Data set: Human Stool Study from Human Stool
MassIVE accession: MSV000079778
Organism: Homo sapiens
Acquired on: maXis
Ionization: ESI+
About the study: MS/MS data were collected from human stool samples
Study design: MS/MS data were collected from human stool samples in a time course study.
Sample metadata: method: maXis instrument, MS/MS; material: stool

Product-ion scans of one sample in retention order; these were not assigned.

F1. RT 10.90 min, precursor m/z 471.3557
91.056 <4> 94.066 <4> 113.067 <4> 119.086 <4> 139.121 <3> 145.108 <4> 149.137 <4> 173.058 <5> 187.150 <4> 189.169 <3> 201.172 <4> 213.169 <4> 218.130 <3> 219.180 <3> 228.112 <4> 229.206 <3> 231.124 <4> 272.104 <3> 320.267 <4> 321.239 <5> 321.282 <11> 322.283 <5> 326.235 <4> 333.187 <3> 358.776 <5> 431.794 <3> 469.342 <7> 471.357 <100>

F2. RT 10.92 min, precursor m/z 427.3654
105.074 <11> 110.108 <12> 119.091 <10> 125.140 <13> 133.105 <14> 133.854 <8> 137.103 <14> 149.100 <30> 151.078 <100> 163.082 <11> 165.095 <92> 166.096 <11> 169.114 <10> 177.097 <11> 180.997 <9> 189.100 <12> 191.108 <9> 201.170 <9> 205.128 <22> 215.120 <9> 217.125 <17> 221.121 <10> 227.063 <10> 259.167 <9> 324.329 <13> 366.193 <9> 380.104 <8> 425.223 <10>

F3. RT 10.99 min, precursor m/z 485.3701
94.064 <11> 98.977 <13> 115.956 <12> 121.104 <11> 167.117 <11> 178.036 <11> 181.162 <14> 191.118 <11> 200.204 <10> 203.211 <11> 210.129 <12> 214.162 <11> 227.069 <11> 233.223 <10> 263.205 <10> 278.232 <11> 282.826 <10> 321.286 <13> 322.283 <13> 335.244 <11> 340.274 <11> 355.223 <29> 358.204 <10> 373.349 <11> 397.283 <10> 408.029 <16> 483.357 <34> 485.372 <100>

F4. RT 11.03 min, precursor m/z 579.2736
197.107 <3> 227.102 <2> 259.074 <2> 321.247 <3> 322.257 <2> 373.233 <3> 404.227 <3> 433.205 <2> 435.384 <2> 446.335 <2> 447.224 <3> 462.248 <3> 489.275 <5> 506.240 <3> 507.275 <6> 517.275 <4> 521.245 <3> 535.196 <3> 535.283 <100> 535.387 <3> 536.285 <37> 536.466 <3> 537.296 <11> 541.410 <2> 561.408 <2> 576.425 <2> 577.401 <4> 579.273 <13>

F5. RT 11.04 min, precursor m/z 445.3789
95.086 <5> 132.021 <6> 136.173 <5> 137.101 <9> 149.099 <10> 149.135 <9> 151.078 <9> 161.137 <8> 165.094 <100> 166.097 <19> 173.053 <5> 177.096 <8> 179.075 <6> 191.107 <7> 199.151 <8> 201.167 <7> 205.128 <5> 205.188 <6> 210.155 <5> 245.125 <8> 257.066 <5> 257.244 <5> 277.226 <5> 299.217 <5> 331.238 <6> 377.200 <5> 443.299 <6> 443.350 <6>

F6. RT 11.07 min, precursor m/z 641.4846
120.082 <9> 141.132 <10> 165.090 <14> 177.109 <10> 179.016 <10> 217.086 <10> 245.163 <9> 295.204 <9> 315.234 <10> 321.244 <61> 322.247 <16> 323.344 <11> 327.236 <20> 338.180 <9> 341.212 <18> 343.147 <15> 343.231 <100> 344.232 <23> 345.151 <12> 345.242 <29> 355.228 <16> 363.964 <9> 377.188 <13> 473.153 <10> 497.712 <11> 521.112 <13> 639.275 <12> 639.378 <11>

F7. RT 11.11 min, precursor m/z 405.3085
123.083 <4> 151.079 <100> 152.082 <11> 177.095 <4> 191.110 <12> 205.128 <5> 387.303 <2>

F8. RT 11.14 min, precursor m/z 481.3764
131.087 <22> 131.143 <12> 155.015 <11> 159.120 <16> 161.101 <16> 163.154 <26> 165.094 <38> 166.085 <13> 168.113 <12> 175.160 <11> 179.154 <16> 185.142 <11> 189.104 <14> 201.159 <14> 203.106 <12> 205.156 <14> 231.176 <14> 269.234 <12> 286.115 <11> 307.223 <11> 319.272 <11> 343.221 <13> 365.148 <12> 365.710 <11> 381.279 <20> 397.321 <13> 479.330 <29> 481.378 <100>

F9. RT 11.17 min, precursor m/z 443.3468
71.988 <12> 107.092 <20> 119.089 <21> 120.086 <13> 121.101 <16> 123.080 <12> 123.118 <12> 141.837 <17> 147.122 <12> 148.105 <12> 149.101 <22> 149.137 <12> 165.091 <31> 165.127 <15> 166.092 <13> 168.111 <12> 188.080 <13> 189.172 <12> 191.109 <12> 204.093 <12> 223.152 <19> 231.221 <12> 271.237 <13> 289.230 <13> 310.135 <16> 329.254 <12> 441.309 <20> 443.343 <100>

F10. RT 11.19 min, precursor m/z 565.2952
129.109 <2> 130.094 <3> 142.945 <2> 164.997 <2> 173.134 <2> 179.112 <2> 226.147 <2> 251.204 <4> 259.167 <2> 280.195 <2> 292.182 <2> 293.223 <2> 304.157 <2> 362.316 <2> 385.365 <2> 393.237 <2> 395.973 <3> 411.370 <5> 425.789 <2> 477.232 <3> 491.254 <2> 494.696 <2> 506.280 <6> 507.299 <2> 537.256 <3> 541.129 <2> 563.315 <4> 565.295 <100>

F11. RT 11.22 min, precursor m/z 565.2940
109.898 <5> 135.013 <4> 140.844 <4> 141.090 <4> 145.100 <4> 153.142 <5> 213.124 <5> 223.116 <5> 238.019 <4> 247.199 <4> 295.261 <4> 305.270 <4> 315.182 <5> 329.178 <4> 339.220 <4> 347.257 <4> 357.289 <5> 389.340 <4> 398.834 <4> 406.704 <4> 411.374 <7> 437.244 <4> 447.255 <5> 477.258 <4> 506.282 <9> 523.373 <5> 536.288 <4> 565.293 <100>

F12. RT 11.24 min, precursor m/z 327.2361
121.109 <19> 131.008 <10> 133.102 <9> 138.083 <9> 143.003 <9> 144.969 <10> 147.112 <13> 147.986 <9> 151.956 <11> 165.118 <9> 168.117 <9> 187.150 <9> 189.092 <13> 189.111 <9> 190.983 <12> 199.114 <9> 213.057 <11> 238.111 <9> 247.086 <9> 252.180 <12> 271.184 <11> 274.135 <9> 277.694 <12> 285.181 <20> 299.154 <10> 303.193 <15> 325.218 <14> 327.235 <100>

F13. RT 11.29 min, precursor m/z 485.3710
95.086 <5> 105.068 <5> 116.985 <5> 120.086 <5> 138.093 <6> 146.046 <5> 161.067 <5> 166.087 <5> 167.096 <5> 173.136 <5> 175.149 <7> 187.072 <5> 191.181 <5> 201.974 <5> 203.111 <6> 209.084 <5> 215.114 <5> 225.164 <5> 239.238 <5> 267.141 <5> 309.155 <5> 397.297 <6> 437.276 <6> 450.543 <5> 482.369 <6> 483.344 <8> 483.371 <11> 485.369 <100>

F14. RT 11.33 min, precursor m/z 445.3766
105.958 <8> 120.097 <9> 132.034 <9> 137.096 <11> 149.050 <11> 149.099 <19> 151.080 <8> 158.962 <8> 165.056 <13> 165.093 <100> 166.098 <11> 167.052 <7> 177.099 <13> 182.090 <7> 189.092 <12> 190.788 <8> 203.110 <20> 212.141 <7> 231.145 <8> 236.103 <11> 247.186 <9> 313.951 <8> 321.238 <8> 323.236 <8> 357.285 <10> 358.299 <12> 427.370 <9> 443.340 <13>

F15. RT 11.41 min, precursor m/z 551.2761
96.085 <7> 97.103 <7> 108.084 <8> 127.113 <7> 149.137 <7> 159.120 <7> 168.104 <10> 179.047 <7> 179.143 <7> 182.111 <8> 191.772 <9> 195.137 <8> 213.125 <10> 229.185 <7> 333.287 <7> 358.289 <7> 387.224 <8> 391.247 <7> 426.276 <9> 430.876 <7> 435.229 <8> 449.821 <7> 451.242 <9> 509.250 <9> 523.280 <12> 538.306 <7> 548.406 <9> 551.279 <100>

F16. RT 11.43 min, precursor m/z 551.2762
45.932 <10> 105.069 <10> 125.099 <10> 131.087 <10> 158.111 <10> 165.094 <15> 168.115 <11> 199.150 <10> 211.117 <10> 219.008 <10> 219.139 <10> 258.175 <10> 267.213 <10> 365.994 <11> 387.345 <10> 413.050 <10> 418.213 <10> 423.273 <9> 427.343 <10> 449.245 <16> 450.268 <15> 478.237 <21> 490.059 <10> 523.263 <15> 525.315 <10> 539.197 <10> 549.273 <10> 551.277 <100>

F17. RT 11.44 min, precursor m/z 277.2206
83.104 <10> 91.063 <12> 109.107 <9> 116.107 <10> 116.993 <13> 120.097 <12> 121.039 <12> 121.105 <11> 134.946 <9> 145.108 <11> 149.026 <100> 150.030 <10> 151.158 <13> 162.951 <10> 167.039 <9> 170.977 <11> 180.943 <10> 191.104 <11> 192.155 <11> 194.127 <12> 208.262 <12> 218.100 <10> 231.116 <11> 257.237 <11> 257.272 <11> 260.162 <10> 264.133 <10> 275.233 <12>

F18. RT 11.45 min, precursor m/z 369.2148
105.075 <8> 109.107 <7> 116.985 <7> 118.971 <7> 126.032 <7> 130.163 <6> 134.944 <7> 137.099 <6> 142.083 <7> 143.001 <7> 144.966 <6> 155.089 <6> 162.973 <7> 163.070 <6> 173.014 <6> 180.957 <6> 182.937 <6> 184.995 <8> 196.129 <6> 210.970 <7> 224.984 <6> 248.110 <7> 287.181 <6> 303.144 <6> 327.245 <20> 351.250 <6> 367.326 <10> 369.214 <100>

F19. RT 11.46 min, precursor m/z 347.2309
58.043 <12> 72.916 <14> 86.049 <10> 89.009 <38> 91.003 <13> 105.003 <86> 105.039 <11> 115.024 <30> 116.021 <11> 119.018 <15> 133.034 <82> 134.036 <25> 135.029 <15> 139.052 <11> 142.963 <12> 143.018 <100> 143.096 <12> 144.023 <15> 151.148 <11> 161.031 <20> 167.080 <14> 176.080 <11> 180.947 <13> 191.131 <12> 213.161 <11> 232.182 <14> 253.014 <11> 309.226 <12>

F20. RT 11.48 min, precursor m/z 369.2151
67.046 <9> 113.096 <8> 127.081 <9> 131.010 <8> 144.978 <9> 145.108 <9> 155.000 <8> 155.027 <8> 166.947 <9> 168.106 <8> 174.139 <18> 174.990 <8> 176.046 <8> 176.989 <9> 183.064 <8> 184.984 <14> 190.011 <8> 203.077 <9> 209.092 <8> 215.201 <8> 235.000 <11> 253.026 <8> 311.104 <8> 325.272 <8> 327.233 <20> 328.252 <11> 329.821 <10> 369.213 <100>

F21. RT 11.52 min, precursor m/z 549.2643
135.126 <4> 163.078 <4> 175.147 <5> 183.159 <4> 244.760 <4> 271.714 <4> 299.187 <4> 392.676 <4> 421.251 <5> 422.257 <7> 429.211 <4> 433.201 <10> 447.223 <4> 459.655 <4> 462.211 <5> 476.234 <5> 493.267 <8> 504.268 <5> 505.242 <4> 511.280 <5> 521.265 <34> 522.269 <15> 523.282 <9> 524.271 <6> 532.314 <5> 546.492 <5> 547.321 <7> 549.258 <100>

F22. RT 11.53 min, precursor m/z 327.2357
95.088 <14> 134.983 <11> 139.108 <11> 143.018 <10> 153.171 <11> 158.061 <11> 168.866 <10> 169.046 <10> 170.920 <11> 175.014 <10> 187.224 <12> 188.999 <12> 190.042 <11> 190.127 <11> 191.186 <11> 195.078 <13> 196.174 <10> 203.876 <12> 204.118 <11> 211.115 <11> 243.881 <10> 260.168 <10> 264.137 <11> 277.094 <14> 308.254 <10> 317.182 <11> 325.223 <17> 327.236 <100>

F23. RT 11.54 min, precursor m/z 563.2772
104.110 <2> 140.069 <2> 153.024 <2> 153.950 <2> 163.142 <3> 183.089 <2> 200.018 <2> 210.062 <2> 238.095 <2> 293.178 <3> 313.127 <2> 369.216 <3> 384.098 <2> 397.322 <3> 429.364 <2> 445.252 <4> 469.945 <2> 487.361 <3> 500.142 <3> 501.148 <3> 503.252 <2> 504.265 <7> 505.266 <6> 545.277 <3> 546.254 <3> 560.418 <3> 561.416 <6> 563.275 <100>

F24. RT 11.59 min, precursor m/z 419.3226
121.099 <2> 135.117 <2> 137.099 <11> 138.098 <2> 149.097 <2> 161.133 <2> 165.094 <100> 166.097 <13> 167.101 <3> 177.093 <2> 217.200 <2> 295.152 <3> 401.308 <2>

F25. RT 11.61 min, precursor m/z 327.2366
62.913 <10> 100.115 <9> 111.084 <10> 117.075 <12> 124.092 <11> 125.128 <14> 131.085 <15> 141.075 <9> 144.054 <10> 149.138 <12> 155.044 <9> 155.094 <10> 159.123 <16> 163.155 <12> 173.134 <10> 179.125 <9> 185.136 <17> 187.127 <9> 206.202 <9> 215.910 <10> 221.142 <12> 230.876 <10> 249.109 <9> 265.249 <10> 294.186 <10> 325.224 <9> 325.273 <9> 327.236 <100>

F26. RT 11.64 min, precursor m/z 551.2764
408.243 <2> 421.212 <3> 422.255 <3> 423.265 <6> 424.268 <4> 433.225 <2> 434.205 <2> 435.211 <4> 436.234 <5> 450.260 <3> 451.262 <4> 463.224 <4> 464.220 <3> 477.239 <3> 479.253 <3> 490.241 <3> 493.253 <2> 495.287 <9> 496.293 <4> 505.267 <2> 521.264 <3> 522.273 <3> 523.283 <31> 524.286 <11> 525.292 <3> 533.274 <5> 549.266 <8> 551.276 <100>

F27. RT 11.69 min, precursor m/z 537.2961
187.065 <5> 267.153 <1> 421.247 <2> 422.253 <4> 435.230 <2> 435.262 <3> 436.271 <4> 437.278 <12> 438.287 <3> 448.233 <1> 449.241 <2> 450.252 <2> 463.258 <3> 464.262 <2> 465.314 <1> 466.312 <1> 479.245 <1> 493.231 <2> 494.279 <3> 508.258 <3> 509.300 <32> 510.304 <15> 510.384 <1> 511.309 <4> 521.270 <3> 522.270 <7> 523.280 <3> 537.296 <100>

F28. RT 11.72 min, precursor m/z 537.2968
407.227 <2> 421.243 <2> 422.251 <4> 423.253 <1> 435.228 <2> 435.264 <2> 436.270 <3> 437.277 <11> 438.280 <4> 449.245 <2> 450.247 <2> 450.291 <1> 463.264 <3> 464.264 <2> 465.310 <1> 493.233 <1> 494.279 <2> 507.248 <1> 508.258 <5> 509.301 <38> 510.304 <15> 511.305 <4> 521.264 <3> 522.272 <6> 523.275 <3> 524.272 <1> 537.297 <100>

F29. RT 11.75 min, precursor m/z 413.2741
46.974 <9> 107.092 <9> 121.096 <8> 123.084 <11> 151.067 <10> 152.996 <9> 159.976 <9> 161.107 <10> 169.998 <10> 187.153 <9> 189.133 <16> 199.152 <9> 201.169 <9> 203.150 <12> 258.928 <9> 278.129 <11> 303.913 <9> 308.229 <8> 325.219 <52> 326.218 <19> 327.242 <8> 339.122 <10> 341.130 <8> 366.336 <9> 367.318 <8> 393.298 <9> 395.335 <10> 413.275 <100>

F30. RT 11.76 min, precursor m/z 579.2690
95.090 <5> 156.980 <5> 180.104 <13> 192.135 <5> 196.129 <5> 201.169 <5> 218.097 <5> 252.116 <5> 270.751 <6> 301.146 <8> 311.203 <7> 327.240 <6> 409.325 <5> 452.091 <5> 455.194 <5> 461.239 <6> 471.936 <5> 476.082 <5> 489.200 <5> 507.271 <7> 513.141 <5> 517.277 <8> 518.266 <7> 535.109 <6> 535.277 <100> 535.369 <5> 536.288 <37> 537.294 <19>

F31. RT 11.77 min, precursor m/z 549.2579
122.117 <1> 166.087 <2> 180.105 <1> 223.124 <2> 256.187 <1> 336.880 <1> 351.245 <1> 421.241 <2> 447.228 <2> 448.234 <1> 451.290 <1> 462.249 <3> 463.233 <1> 475.221 <1> 478.279 <2> 490.243 <5> 491.240 <2> 492.243 <1> 493.261 <3> 494.259 <1> 500.799 <1> 506.236 <2> 521.259 <7> 523.282 <2> 534.222 <2> 535.241 <2> 547.251 <2> 549.259 <100>

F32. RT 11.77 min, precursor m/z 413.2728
109.100 <11> 123.086 <10> 141.072 <9> 145.103 <9> 147.053 <8> 147.120 <11> 149.058 <10> 149.101 <18> 156.987 <8> 163.077 <10> 164.056 <9> 173.156 <9> 178.048 <8> 185.140 <9> 189.133 <11> 191.116 <12> 231.180 <10> 251.018 <8> 270.172 <8> 283.171 <8> 293.132 <9> 309.153 <9> 320.663 <9> 325.219 <63> 326.226 <21> 372.194 <9> 377.142 <9> 413.274 <100>

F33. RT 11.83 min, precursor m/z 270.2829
97.103 <9> 102.093 <10> 107.090 <8> 111.063 <8> 115.963 <9> 117.073 <9> 125.097 <9> 126.985 <14> 130.122 <9> 133.100 <14> 142.094 <10> 144.138 <9> 145.088 <9> 145.106 <11> 156.100 <9> 163.115 <18> 166.990 <9> 173.138 <16> 181.101 <9> 187.148 <9> 189.167 <12> 189.880 <9> 201.164 <18> 215.180 <10> 255.133 <9> 258.235 <9> 268.262 <9> 270.281 <100>

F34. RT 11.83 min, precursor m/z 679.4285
111.086 <9> 144.080 <8> 148.077 <8> 161.099 <9> 178.129 <10> 205.115 <12> 275.073 <11> 285.153 <9> 290.237 <9> 330.112 <9> 330.202 <12> 342.126 <10> 349.282 <11> 351.257 <28> 353.260 <15> 366.162 <9> 404.142 <9> 449.660 <9> 519.351 <20> 559.368 <12> 563.337 <10> 619.406 <34> 619.495 <16> 620.412 <26> 642.460 <9> 664.395 <9> 677.487 <9> 679.431 <100>

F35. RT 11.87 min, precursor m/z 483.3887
47.069 <11> 120.079 <10> 138.057 <11> 155.002 <10> 155.996 <10> 169.090 <10> 172.916 <11> 187.083 <9> 189.204 <9> 199.017 <9> 203.074 <10> 207.073 <10> 210.973 <9> 228.102 <9> 239.964 <9> 249.193 <9> 270.114 <10> 287.177 <9> 295.869 <13> 349.181 <14> 357.247 <9> 385.184 <9> 398.956 <9> 422.827 <11> 426.078 <9> 481.371 <39> 481.431 <17> 483.387 <100>

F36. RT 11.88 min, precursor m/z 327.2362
105.073 <10> 108.090 <9> 115.969 <11> 133.107 <11> 149.136 <10> 150.131 <9> 165.118 <10> 175.978 <13> 185.011 <10> 189.177 <11> 197.121 <10> 199.108 <10> 200.116 <10> 203.105 <9> 210.886 <12> 212.874 <11> 227.103 <9> 230.866 <9> 237.054 <9> 240.877 <10> 245.202 <16> 259.124 <12> 264.925 <9> 281.186 <9> 287.255 <9> 307.211 <11> 325.220 <13> 327.236 <100>

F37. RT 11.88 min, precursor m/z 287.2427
105.071 <26> 107.090 <17> 109.105 <22> 109.126 <15> 110.073 <14> 111.086 <20> 115.058 <13> 119.091 <14> 129.075 <26> 135.083 <36> 137.132 <23> 141.080 <14> 145.103 <23> 147.123 <23> 151.117 <25> 157.107 <41> 161.137 <25> 175.112 <19> 187.124 <17> 189.170 <19> 201.167 <18> 203.179 <20> 213.166 <20> 215.186 <16> 235.904 <14> 269.230 <22> 285.230 <24> 287.242 <100>

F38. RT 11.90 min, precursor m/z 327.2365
72.043 <9> 107.094 <11> 129.108 <9> 131.090 <15> 131.995 <12> 133.034 <9> 136.026 <9> 147.080 <9> 151.148 <11> 153.112 <11> 163.000 <12> 177.129 <9> 180.115 <11> 186.233 <9> 190.077 <9> 190.974 <11> 201.169 <13> 212.880 <10> 215.064 <9> 221.167 <9> 233.904 <12> 238.144 <9> 248.096 <10> 262.253 <10> 288.148 <10> 298.913 <9> 325.235 <9> 327.237 <100>

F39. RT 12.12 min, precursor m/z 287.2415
95.088 <22> 107.088 <26> 109.103 <19> 131.086 <26> 137.132 <19> 145.107 <35> 149.136 <17> 157.102 <24> 159.086 <20> 161.107 <19> 161.137 <23> 163.112 <23> 169.098 <20> 173.137 <32> 174.142 <21> 175.147 <18> 185.135 <33> 187.171 <20> 199.149 <22> 201.062 <25> 202.063 <28> 215.185 <19> 220.877 <27> 225.166 <20> 229.162 <24> 269.233 <27> 285.222 <25> 287.244 <100>

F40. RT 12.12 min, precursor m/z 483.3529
73.945 <10> 108.106 <11> 111.082 <9> 121.092 <9> 129.103 <8> 141.129 <9> 150.987 <8> 168.140 <9> 241.076 <12> 251.158 <9> 269.200 <12> 283.065 <10> 299.951 <9> 301.156 <10> 311.097 <9> 316.244 <9> 319.273 <8> 332.311 <8> 336.251 <11> 357.288 <8> 360.228 <9> 405.192 <9> 410.283 <8> 441.704 <8> 465.344 <18> 466.347 <8> 481.377 <22> 483.352 <100>

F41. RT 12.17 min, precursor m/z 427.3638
130.087 <6> 135.086 <6> 147.118 <7> 149.097 <22> 149.136 <6> 159.119 <8> 163.111 <16> 165.094 <100> 166.097 <10> 173.097 <6> 174.103 <6> 174.989 <7> 175.112 <8> 177.094 <15> 180.109 <6> 187.114 <10> 191.107 <23> 201.134 <7> 203.110 <8> 205.127 <9> 205.254 <6> 213.131 <6> 217.122 <9> 219.144 <7> 231.144 <11> 260.177 <6> 286.193 <7> 331.267 <6>

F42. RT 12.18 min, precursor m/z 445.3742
121.104 <9> 123.120 <14> 135.081 <8> 137.134 <8> 139.078 <9> 149.097 <83> 150.102 <13> 150.145 <8> 159.122 <10> 163.079 <7> 163.115 <9> 165.093 <100> 165.130 <7> 166.097 <10> 171.118 <7> 173.097 <8> 177.092 <12> 187.114 <10> 189.093 <13> 189.123 <7> 191.105 <9> 203.106 <8> 205.123 <24> 206.130 <7> 231.141 <11> 233.149 <8> 261.184 <8> 399.341 <7>

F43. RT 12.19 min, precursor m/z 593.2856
121.097 <8> 135.117 <5> 137.134 <5> 138.139 <5> 161.131 <5> 175.152 <6> 205.160 <5> 230.883 <5> 326.807 <5> 327.166 <8> 329.121 <5> 337.281 <7> 344.171 <6> 345.188 <12> 352.191 <5> 353.965 <6> 365.255 <5> 367.240 <5> 406.124 <5> 450.274 <6> 470.270 <8> 471.290 <5> 489.282 <7> 505.230 <8> 533.266 <13> 534.274 <6> 591.435 <9> 593.285 <100>

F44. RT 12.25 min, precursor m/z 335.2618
95.090 <12> 110.122 <5> 111.080 <5> 117.962 <4> 121.033 <4> 121.102 <4> 124.096 <5> 136.887 <5> 139.075 <5> 140.075 <5> 149.032 <5> 151.150 <5> 170.987 <4> 172.117 <4> 180.109 <5> 189.039 <4> 195.058 <6> 197.115 <4> 218.079 <4> 222.142 <5> 234.075 <4> 239.058 <4> 266.279 <7> 271.173 <7> 314.718 <4> 317.319 <4> 325.719 <6> 335.260 <100>

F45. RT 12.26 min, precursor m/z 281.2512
73.928 <8> 93.056 <13> 95.089 <21> 107.090 <12> 109.103 <18> 121.028 <9> 123.120 <9> 134.098 <100> 135.101 <17> 137.131 <9> 138.104 <8> 139.110 <8> 141.136 <8> 149.024 <26> 149.095 <10> 149.132 <8> 150.030 <8> 150.194 <10> 155.093 <8> 159.119 <8> 161.136 <10> 163.151 <11> 194.086 <9> 198.888 <8> 207.909 <10> 210.130 <12> 211.135 <25> 236.134 <8>

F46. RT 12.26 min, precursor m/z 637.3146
133.101 <4> 147.119 <16> 163.019 <4> 177.056 <5> 189.165 <4> 239.049 <12> 260.996 <3> 295.115 <4> 325.228 <4> 327.234 <19> 328.239 <4> 335.261 <13> 336.264 <4> 337.028 <48> 338.032 <5> 393.094 <42> 394.093 <13> 449.153 <3> 469.124 <10> 470.125 <4> 525.188 <59> 526.194 <18> 527.196 <3> 581.254 <100> 582.254 <38> 583.256 <9> 584.267 <3> 637.316 <37>

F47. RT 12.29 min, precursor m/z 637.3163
147.119 <15> 163.019 <5> 177.061 <3> 189.168 <6> 227.051 <5> 239.051 <10> 260.992 <4> 283.123 <4> 325.216 <4> 326.216 <3> 327.236 <29> 335.262 <30> 335.301 <3> 336.264 <7> 337.029 <52> 338.029 <6> 355.045 <3> 393.093 <46> 393.144 <3> 394.097 <13> 469.123 <14> 525.189 <48> 526.190 <12> 581.253 <100> 582.253 <46> 583.261 <8> 584.274 <4> 637.316 <40>

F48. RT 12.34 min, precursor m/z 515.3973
91.053 <15> 105.070 <15> 125.094 <15> 133.086 <13> 153.021 <13> 156.058 <17> 162.082 <15> 183.820 <16> 194.052 <13> 194.090 <15> 205.127 <15> 206.084 <14> 223.176 <14> 233.829 <17> 253.139 <19> 269.111 <14> 275.204 <14> 313.221 <18> 336.192 <14> 355.261 <14> 380.237 <14> 385.294 <18> 409.328 <14> 441.386 <16> 450.245 <16> 482.928 <15> 513.396 <14> 515.401 <100>

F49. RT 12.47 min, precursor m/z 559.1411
162.905 <6> 169.131 <6> 175.146 <11> 213.170 <7> 223.066 <23> 224.066 <9> 225.067 <14> 226.046 <13> 227.045 <11> 228.043 <8> 236.949 <6> 269.004 <12> 277.229 <6> 281.058 <8> 287.206 <7> 288.011 <9> 301.068 <13> 301.210 <11> 302.072 <12> 335.259 <9> 346.970 <6> 356.074 <7> 357.074 <19> 359.084 <16> 371.098 <14> 500.144 <9> 557.412 <10> 559.142 <100>

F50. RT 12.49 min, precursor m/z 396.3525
131.003 <30> 132.105 <32> 143.000 <33> 144.995 <30> 145.015 <26> 153.022 <31> 156.980 <36> 158.999 <71> 167.018 <44> 167.037 <29> 170.996 <56> 173.012 <100> 174.991 <99> 176.987 <36> 177.008 <36> 181.053 <28> 184.994 <39> 189.007 <46> 191.007 <28> 193.015 <31> 199.005 <54> 199.028 <33> 201.001 <30> 201.043 <30> 313.173 <31> 331.182 <35> 333.174 <28> 349.192 <31>

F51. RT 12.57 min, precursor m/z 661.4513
97.102 <3> 121.102 <5> 138.071 <4> 142.091 <4> 162.925 <3> 175.055 <3> 184.116 <4> 209.142 <3> 221.053 <3> 229.159 <3> 323.202 <8> 332.237 <4> 337.179 <4> 338.140 <4> 340.692 <3> 341.213 <100> 341.750 <3> 342.216 <22> 342.291 <5> 343.229 <26> 344.238 <7> 380.293 <4> 428.295 <3> 451.122 <3> 502.347 <4> 643.452 <4> 643.501 <3> 661.457 <25>
